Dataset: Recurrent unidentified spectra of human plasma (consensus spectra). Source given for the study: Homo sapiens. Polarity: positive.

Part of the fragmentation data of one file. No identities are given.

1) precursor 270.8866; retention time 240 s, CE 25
Top [60-100%]: m/z 247.8706
High [25-60%]: m/z 51.9401	84.9598	113.9638	140.0165	155.0029	182.0270	208.0428	220.8838	226.8937	230.8918	248.9020
Mid [5-25%]: m/z 114.9716	131.9744	159.8909	159.9691	192.9109	219.8756	224.8986	247.9141	248.8783	265.8813

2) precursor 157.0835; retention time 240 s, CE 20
Top [60-100%]: m/z 157.0835
Mid [5-25%]: m/z 56.9648	97.9913	115.9641	133.9745
Low [0-5%]: m/z 53.9390	70.0651	72.9371	74.9375	84.0807	92.9481	110.0713	111.9683	112.0757	112.9762	113.9636	114.0662	116.0019	125.0025	129.9789	131.9743	134.0125

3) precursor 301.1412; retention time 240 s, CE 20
Top [60-100%]: m/z 301.1408
Mid [5-25%]: m/z 72.0809	89.0598	117.1022	126.0550	133.0859	157.0835	171.0050	185.1282	189.0156	201.9557	205.0019	283.1750
Low [0-5%]: m/z 70.0650	83.0215	85.0284	157.1334	157.9658	177.1119	191.0587	240.9696	262.9511

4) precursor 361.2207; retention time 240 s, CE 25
Top [60-100%]: m/z 172.0967
High [25-60%]: m/z 154.0861
Mid [5-25%]: m/z 173.1000	197.1284	263.1601	288.1918	361.2201
Low [0-5%]: m/z 118.0861	155.0894	230.1442	245.1495	246.1335	264.1637	270.1812	288.6838	289.1965	306.2024

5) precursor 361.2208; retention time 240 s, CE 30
Top [60-100%]: m/z 172.0967
High [25-60%]: m/z 154.0861
Mid [5-25%]: m/z 173.1001	197.1284	263.1601	270.1812	288.1917
Low [0-5%]: m/z 110.0962	118.0861	135.1126	155.0894	198.1319	230.1442	245.1495	246.1335	264.1636	271.1843	289.1951	306.2024

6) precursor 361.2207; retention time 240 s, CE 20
Top [60-100%]: m/z 172.0967	361.2206
Mid [5-25%]: m/z 154.0861	173.1001	263.1601	288.1918
Low [0-5%]: m/z 197.1285	230.1442	264.1637	270.1812	276.1776	288.6838	352.2157

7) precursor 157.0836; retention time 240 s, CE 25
Top [60-100%]: m/z 56.9648	157.0835
High [25-60%]: m/z 74.9376	115.9641
Mid [5-25%]: m/z 53.9391	70.0652	72.9372	84.0808	90.9477	92.9482	97.0076	100.0757	110.0713	111.9683	112.0757	112.9762	114.0662	116.0019	125.0025	129.9790	131.9743	133.9747

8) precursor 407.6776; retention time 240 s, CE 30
Top [60-100%]: m/z 159.0914	188.0704
High [25-60%]: m/z 70.0284	110.0710	129.1019	205.0969	231.1238
Mid [5-25%]: m/z 127.0499	130.0648	132.0805	145.0604	156.0764	160.0947	189.0739	216.1129	244.1079	253.0930	262.1185	310.1145	328.1250	350.1640	407.6779

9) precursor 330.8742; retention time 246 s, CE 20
Top [60-100%]: m/z 172.0968
High [25-60%]: m/z 154.0862	221.1390	230.1442	288.1917	330.8740
Mid [5-25%]: m/z 173.1002	197.1285	245.1495	263.1601	270.1813	313.2736
Low [0-5%]: m/z 118.0862	155.0896	184.1207	215.1390	239.2371	282.1882	282.8505	289.1950	313.1871	324.8708

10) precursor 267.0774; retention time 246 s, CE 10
Top [60-100%]: m/z 267.0774
Low [0-5%]: m/z 120.0442	203.0226	203.0790	209.0786	220.9060	221.0333	225.0050	226.0383	226.9864	243.0154	243.9230	249.0281

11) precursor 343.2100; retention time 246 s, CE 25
Top [60-100%]: m/z 172.0968	343.2102
High [25-60%]: m/z 154.0862
Mid [5-25%]: m/z 173.1001	197.1285	245.1496	270.1812	306.6836	334.2049
Low [0-5%]: m/z 74.0600	100.0757	110.0965	155.0895	171.1127	215.1390	227.1390	234.1470	252.1706	297.6783	307.1853	325.2234	334.7052

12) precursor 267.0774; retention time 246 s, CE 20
Top [60-100%]: m/z 267.0773
High [25-60%]: m/z 203.0790
Mid [5-25%]: m/z 203.0227	221.0332
Low [0-5%]: m/z 57.0699	95.0855	120.0443	131.9741	158.9964	162.9912	176.0556	177.0070	185.0120	204.0825	209.0785	220.9060	221.9137	225.0050	238.9167	243.0154	243.0291	243.9664

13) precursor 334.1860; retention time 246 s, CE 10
Top [60-100%]: m/z 334.1859
Low [0-5%]: m/z 149.0231	292.9263	311.0028	316.1753	316.9849

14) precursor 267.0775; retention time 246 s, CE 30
Top [60-100%]: m/z 203.0790	267.0774
Mid [5-25%]: m/z 56.9645	57.0696	81.0696	84.9594	95.0853	98.9751	116.9857	120.0442	134.9964	166.8664	176.0555	192.9111	203.0227	210.9215	220.9061	221.0329	238.9168
Low [0-5%]: m/z 113.9634	131.9741	217.0019

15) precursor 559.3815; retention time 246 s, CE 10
Top [60-100%]: m/z 559.3815

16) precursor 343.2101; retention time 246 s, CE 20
Top [60-100%]: m/z 343.2102
Mid [5-25%]: m/z 154.0863	172.0968	306.6838	334.2050
Low [0-5%]: m/z 74.0601	155.0896	171.1128	173.1003	197.1285	215.1389	258.1684	270.1812	271.1739	279.1868	307.1852	334.7068

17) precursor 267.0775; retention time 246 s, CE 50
Top [60-100%]: m/z 56.9644
High [25-60%]: m/z 84.9594	210.9215
Mid [5-25%]: m/z 55.0538	55.9340	57.0695	67.0539	69.0695	81.0695	90.9473	91.0539	95.0851	98.9750	102.9700	108.9577	116.9856	134.9962	157.0169	159.0325	166.8663	192.9109	203.0226

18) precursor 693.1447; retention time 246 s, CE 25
Top [60-100%]: m/z 384.0593
High [25-60%]: m/z 278.0326	306.0274	366.0487
Mid [5-25%]: m/z 208.0269	226.0374	250.0373	262.0375	304.0484	324.0380	330.0274	348.0381	385.0626	517.1120
Low [0-5%]: m/z 80.9462	174.0513	286.0375	290.0325	292.0478	296.0431	367.0520	372.0651

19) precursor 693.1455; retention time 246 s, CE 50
Top [60-100%]: m/z 208.0268	226.0374
High [25-60%]: m/z 278.0325
Mid [5-25%]: m/z 128.9843	144.9794	146.9950	162.9899	236.0218	250.0374	262.0375	296.0431
Low [0-5%]: m/z 56.9631	98.9737	110.9737	116.9843	126.9687	134.9949	196.0332	209.0302	244.0482	268.0480	304.0479

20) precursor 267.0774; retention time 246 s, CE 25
Top [60-100%]: m/z 203.0789	267.0772
Mid [5-25%]: m/z 176.0555	203.0226	220.9059	221.0330
Low [0-5%]: m/z 57.0697	80.9476	81.0697	84.9595	95.0854	113.9635	120.0440	131.9741	158.9962	162.9911	166.8663	177.0069	185.0120	202.8953	204.0826	238.9165

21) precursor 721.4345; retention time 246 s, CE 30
Top [60-100%]: m/z 197.1286	263.1602	288.1918	459.2813
High [25-60%]: m/z 172.0969	550.3447
Mid [5-25%]: m/z 154.0864	270.1814	306.2020	379.2552	460.2844	551.3474	721.4341
Low [0-5%]: m/z 135.1131	198.1318	245.1497	264.1634	289.1760	289.1944	361.2444	380.2581	441.2706

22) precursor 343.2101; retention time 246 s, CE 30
Top [60-100%]: m/z 154.0862	172.0968
High [25-60%]: m/z 197.1285
Mid [5-25%]: m/z 100.0757	155.0895	173.1002	215.1390	227.1391	234.1468	245.1495	270.1813	306.6838	343.2097
Low [0-5%]: m/z 74.0601	110.0965	171.1128	198.1321	252.1707	288.1918	297.6784	307.1853	334.2049

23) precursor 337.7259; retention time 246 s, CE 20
Top [60-100%]: m/z 265.1891
High [25-60%]: m/z 328.7207
Mid [5-25%]: m/z 102.0914	256.1838	329.2222	337.7256
Low [0-5%]: m/z 58.0652	154.0863	171.1128	172.0969	189.1235	215.1391	266.1918	273.7020	274.2036	319.7154	320.2172	328.2288	329.7238

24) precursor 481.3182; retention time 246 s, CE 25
Top [60-100%]: m/z 481.3182
High [25-60%]: m/z 102.0914	172.0968	215.1389	395.7733
Mid [5-25%]: m/z 154.0861	197.1285	263.1600	290.2073	306.2023	328.7204	333.2496	350.2415	350.7431	374.2524	396.2751
Low [0-5%]: m/z 58.0652	216.1423	264.1631	307.2054	367.2339	458.2973

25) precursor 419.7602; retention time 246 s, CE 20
Top [60-100%]: m/z 419.7601
High [25-60%]: m/z 215.1390
Mid [5-25%]: m/z 246.1335	306.2022	337.1967
Low [0-5%]: m/z 71.0856	85.1012	149.0233	154.0862	172.0967	197.1286	216.1425	228.1230	247.1368	288.1916	297.1972	300.8347	310.2048	325.7018	373.7369	379.2551	410.7543

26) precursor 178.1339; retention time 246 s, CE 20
Top [60-100%]: m/z 178.1339

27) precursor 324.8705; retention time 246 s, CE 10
Top [60-100%]: m/z 324.8709
Mid [5-25%]: m/z 172.0968
Low [0-5%]: m/z 154.0863	173.1002	221.1390	230.1442	245.1495	270.1810	282.1878	284.8905	302.9008	318.8700

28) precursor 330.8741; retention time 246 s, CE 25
Top [60-100%]: m/z 154.0863	172.0968
High [25-60%]: m/z 197.1285
Mid [5-25%]: m/z 143.0815	173.1003	221.1389	230.1442	263.1601	270.1812	285.1923	288.1917	313.1870	319.1995	330.8739
Low [0-5%]: m/z 118.0862	142.0974	155.0895	158.1091	215.1389	270.1455	289.1949	319.7010

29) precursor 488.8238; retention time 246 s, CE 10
Top [60-100%]: m/z 488.8234
Low [0-5%]: m/z 487.8090	488.3100

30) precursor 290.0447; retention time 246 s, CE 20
Top [60-100%]: m/z 198.0337
High [25-60%]: m/z 180.0079	208.0028	244.0392
Mid [5-25%]: m/z 143.9867	161.9973	168.1019	216.0442	234.0549	248.9006	249.0282	262.0505
Low [0-5%]: m/z 152.0703	163.0340	165.9557	189.9923	199.0368	221.0332	226.0132	235.9717	266.9109	267.0398

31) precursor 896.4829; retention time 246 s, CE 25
Top [60-100%]: m/z 896.4831
High [25-60%]: m/z 267.1091	379.2456	380.1930	508.2882	621.3725	655.3043
Mid [5-25%]: m/z 80.9481	110.0717	221.1396	242.1868	251.1506	361.2347	362.1824	408.1878	463.2669	490.2773	493.2774	508.2505	593.3753	603.3615	749.4292

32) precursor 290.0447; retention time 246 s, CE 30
Top [60-100%]: m/z 143.9868
High [25-60%]: m/z 180.0080	198.0338
Mid [5-25%]: m/z 56.9648	84.0807	84.9597	90.9477	91.9555	115.9919	147.9453	161.9974	164.9481	165.9559	168.1019	208.0029	216.0444	221.0336
Low [0-5%]: m/z 125.9763	128.9859	192.9107	239.0440	267.8971

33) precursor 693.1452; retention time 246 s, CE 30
Top [60-100%]: m/z 208.0261	226.0368	278.0318	306.0269	384.0588
High [25-60%]: m/z 250.0369	304.0476	324.0374	366.0482
Mid [5-25%]: m/z 236.0209	262.0369	268.0473	286.0369	290.0318	292.0477	296.0424	307.0303	330.0270	348.0377	385.0624
Low [0-5%]: m/z 279.0353	280.0475

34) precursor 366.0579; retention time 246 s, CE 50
Top [60-100%]: m/z 269.0742
High [25-60%]: m/z 177.0480	178.0561	236.0943	237.1022
Mid [5-25%]: m/z 56.9649	109.0523	146.0600	179.0642	208.0995	226.0320	243.0586	270.0778	286.1007
Low [0-5%]: m/z 144.0808	156.0808	188.0705	209.1029	227.0358	238.1056	242.0508	252.1132

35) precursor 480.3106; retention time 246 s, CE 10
Top [60-100%]: m/z 480.3108
Mid [5-25%]: m/z 479.8194
Low [0-5%]: m/z 479.2617	479.3103	479.9768	480.1892

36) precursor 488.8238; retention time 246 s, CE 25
Top [60-100%]: m/z 488.8236
High [25-60%]: m/z 215.1389
Mid [5-25%]: m/z 135.1127	154.0861	172.0968	306.2023	336.2261	381.7571	385.2445	421.7710	422.2724
Low [0-5%]: m/z 118.0863	171.1128	197.1282	216.1423	307.2054	336.7277	367.2349	386.2484	476.3083	479.8187	480.3123

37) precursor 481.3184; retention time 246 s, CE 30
Top [60-100%]: m/z 102.0914	172.0968	215.1390
High [25-60%]: m/z 154.0862	263.1601	350.2417	481.3183
Mid [5-25%]: m/z 58.0651	197.1285	216.1427	272.1967	290.2073	306.2025	315.2389	328.7206	333.2498	350.7433	367.2338	374.2524	395.7735	396.2755	458.2973

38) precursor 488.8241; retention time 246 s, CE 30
Top [60-100%]: m/z 154.0862	215.1390
High [25-60%]: m/z 135.1128	172.0968	306.2028	336.2261	385.2445	421.7709	488.8237
Mid [5-25%]: m/z 118.0862	171.1127	197.1286	216.1424	232.1657	269.1733	336.7277	367.2339	381.7576	386.2478	422.2724	458.2971	476.3075

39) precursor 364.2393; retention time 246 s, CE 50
Top [60-100%]: m/z 154.0862
Mid [5-25%]: m/z 82.0652	100.0757	110.0601	110.0965	126.0913	153.1022	155.0895	171.1127	172.0968	196.1445	197.1285
Low [0-5%]: m/z 58.0652	102.0914	118.0862	129.1022	136.0757	173.1284	184.1207	185.1284	186.1366	214.1549

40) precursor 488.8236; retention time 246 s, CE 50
Top [60-100%]: m/z 154.0862
Mid [5-25%]: m/z 118.0863	155.0895	171.1127	172.0968	196.1445	197.1284	214.1550	215.1390	367.2334
Low [0-5%]: m/z 100.0757	110.0600	110.0965	126.0913	135.1128	136.0757	153.1023	184.1207	198.1319	245.1497	366.2503	384.2608

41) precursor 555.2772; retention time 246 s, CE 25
Top [60-100%]: m/z 440.2137
High [25-60%]: m/z 129.1024	422.2031	555.2770
Mid [5-25%]: m/z 146.0814	212.1395	227.1028	311.1713	412.2191	441.2169
Low [0-5%]: m/z 116.0708	163.0344	164.9211	195.1130	240.1341	245.1133	312.1747	373.2075	413.2657	423.2058	537.2661

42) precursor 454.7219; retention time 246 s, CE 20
Top [60-100%]: m/z 454.7211
Mid [5-25%]: m/z 110.0696	156.0752	201.1221	308.1584	450.2185	450.4678
Low [0-5%]: m/z 80.9460	88.0374	202.1255	229.1175	413.2660	422.2142	425.9643	426.2151	426.4659	437.6933	438.1949	445.9659	450.7176	450.9691	451.2182

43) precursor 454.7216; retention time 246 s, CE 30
Top [60-100%]: m/z 110.0696	156.0753	201.1221
Mid [5-25%]: m/z 72.0789	80.9462	86.0947	88.0375	102.0533	111.0728	129.1006	157.0788	195.0866	202.1255	221.1020	229.1172	231.1229	249.0971	266.1603	267.1079	308.1586	423.6957	437.6939

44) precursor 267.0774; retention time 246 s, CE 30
Top [60-100%]: m/z 203.0227	203.0790
High [25-60%]: m/z 185.0121	221.0331	267.0772
Mid [5-25%]: m/z 56.9649	57.0699	81.0700	84.9598	95.0855	113.9637	131.9742	158.9738	159.0328	161.0121	166.8664	174.9688	176.0556	210.9217	220.9060	238.9166
Low [0-5%]: m/z 90.9477

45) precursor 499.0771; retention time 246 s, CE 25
Top [60-100%]: m/z 265.0032	295.0137	383.0299
High [25-60%]: m/z 224.0005	225.0086	241.0032	337.0243
Mid [5-25%]: m/z 152.0707	222.9927	266.0064	277.0031	278.0110	291.0190	292.9981	294.0059	303.0190	311.0087	320.9936	321.0290	347.0083	381.0138	384.0325

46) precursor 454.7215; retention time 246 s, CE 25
Top [60-100%]: m/z 110.0695	156.0752	201.1221	454.7209
High [25-60%]: m/z 308.1583
Mid [5-25%]: m/z 72.0789	86.0947	88.0375	129.1005	202.1259	229.1171	249.0971	267.1078	422.2131	423.6963	425.9633	426.2151	437.6933	445.9649	450.2187	450.4680	450.7170

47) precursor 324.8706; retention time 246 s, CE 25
Top [60-100%]: m/z 154.0862	172.0968
High [25-60%]: m/z 197.1284	270.1812
Mid [5-25%]: m/z 155.0897	173.1002	215.1393	245.1497	269.1739	288.1912
Low [0-5%]: m/z 117.1021	118.0862	171.1128	184.1207	221.1391	227.1392	230.1441	252.1702	256.8948	263.1600	271.1850	319.1997

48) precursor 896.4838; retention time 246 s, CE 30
Top [60-100%]: m/z 110.0718	267.1091	380.1931
High [25-60%]: m/z 251.1506	361.2351	362.1826	379.2457	408.1878	508.2887	655.3048
Mid [5-25%]: m/z 84.0813	221.1401	224.1762	239.1142	249.0985	279.1458	463.2654	490.2767	508.2509	593.3774	621.3743	896.4859

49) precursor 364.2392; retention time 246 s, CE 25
Top [60-100%]: m/z 154.0862	172.0968	291.7021	364.2391
Mid [5-25%]: m/z 102.0913	171.1128	173.1001	186.1363	197.1285	215.1390	270.1812	271.1890	292.2043	292.7097	300.7067	319.1993	342.2023	355.2337	355.7347
Low [0-5%]: m/z 173.1283	245.1495	288.1920

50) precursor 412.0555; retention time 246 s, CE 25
Top [60-100%]: m/z 226.0388	278.0337
High [25-60%]: m/z 250.0388	296.0440	306.0288	324.0392	384.0604
Mid [5-25%]: m/z 108.0443	152.0706	208.0281	227.0422	262.0390	268.0495	280.0496	282.8833	304.0493	307.0322	337.9413	340.7983	348.0393	365.9360	403.7882

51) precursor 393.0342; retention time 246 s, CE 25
Top [60-100%]: m/z 229.0018	247.0124
High [25-60%]: m/z 203.0226
Mid [5-25%]: m/z 149.0233	150.0265	156.9872	158.9964	161.0122	177.0069	185.0120	186.9912	205.0019	218.9871	219.0174	230.0053	254.9807	272.9914	315.0020	393.0344
Low [0-5%]: m/z 248.0161	265.0224	289.0226

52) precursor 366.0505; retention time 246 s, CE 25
Top [60-100%]: m/z 208.0282	226.0388	278.0337
High [25-60%]: m/z 250.0388	306.0284	347.9249
Mid [5-25%]: m/z 146.9965	221.8756	242.8443	262.0387	268.0497	277.9043	279.0368	283.8711	290.0337	295.9152	296.0440	304.0493	315.8859	325.8719	337.9408	343.8811

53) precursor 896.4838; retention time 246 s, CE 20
Top [60-100%]: m/z 896.4828
Mid [5-25%]: m/z 379.2448	508.2881	621.3724	655.3040	749.4300
Low [0-5%]: m/z 80.9479	163.0341	178.2303	267.1086	380.1929	408.1877	622.3744	732.4034	768.3876	878.4725

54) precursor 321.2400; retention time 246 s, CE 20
Top [60-100%]: m/z 321.2401
Mid [5-25%]: m/z 86.0966	174.0387	175.0424
Low [0-5%]: m/z 84.0810	87.0999	98.9841	102.0550	110.0712	132.1018	154.0861	159.0763	160.0797	161.0810	172.0969	197.1287	201.0073	219.0175	221.0335	247.0853	293.0910	303.2322

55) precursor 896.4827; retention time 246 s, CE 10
Top [60-100%]: m/z 896.4827
Low [0-5%]: m/z 163.0339

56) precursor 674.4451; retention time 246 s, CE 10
Top [60-100%]: m/z 674.4447
Low [0-5%]: m/z 178.2465

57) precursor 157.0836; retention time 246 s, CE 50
Top [60-100%]: m/z 56.9647
High [25-60%]: m/z 74.9375
Mid [5-25%]: m/z 53.9390	55.9343	57.9347	70.0650	70.9417	72.9371	90.9476	92.9481	97.0075	130.0651
Low [0-5%]: m/z 55.0541	56.0493	73.9374	84.0806	88.9522	110.9586	115.9639	116.0017	116.9716	134.0124

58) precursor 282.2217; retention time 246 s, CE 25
Top [60-100%]: m/z 282.2217
Low [0-5%]: m/z 57.0697	84.9595	89.0597	134.0963	210.1279	211.1357	231.8997	236.8782

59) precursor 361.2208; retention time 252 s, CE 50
Top [60-100%]: m/z 154.0864
High [25-60%]: m/z 172.0970
Mid [5-25%]: m/z 82.0653	110.0602	110.0966	118.0864	126.0915	155.0897	197.1287
Low [0-5%]: m/z 55.0544	83.0493	100.0759	111.0442	135.1130	136.0758	143.0817	173.1003	198.1322	227.1392	246.1338	270.1814	288.1920

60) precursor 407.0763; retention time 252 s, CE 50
Top [60-100%]: m/z 208.0277	226.0383
High [25-60%]: m/z 162.9908
Mid [5-25%]: m/z 56.9641	98.9747	116.9853	128.9853	134.9959	144.9802	146.9959	250.0384	278.0334
Low [0-5%]: m/z 84.9590	110.9747	126.9696	134.0595	181.0014	190.0171	209.0312	227.0419	236.0226	244.0489
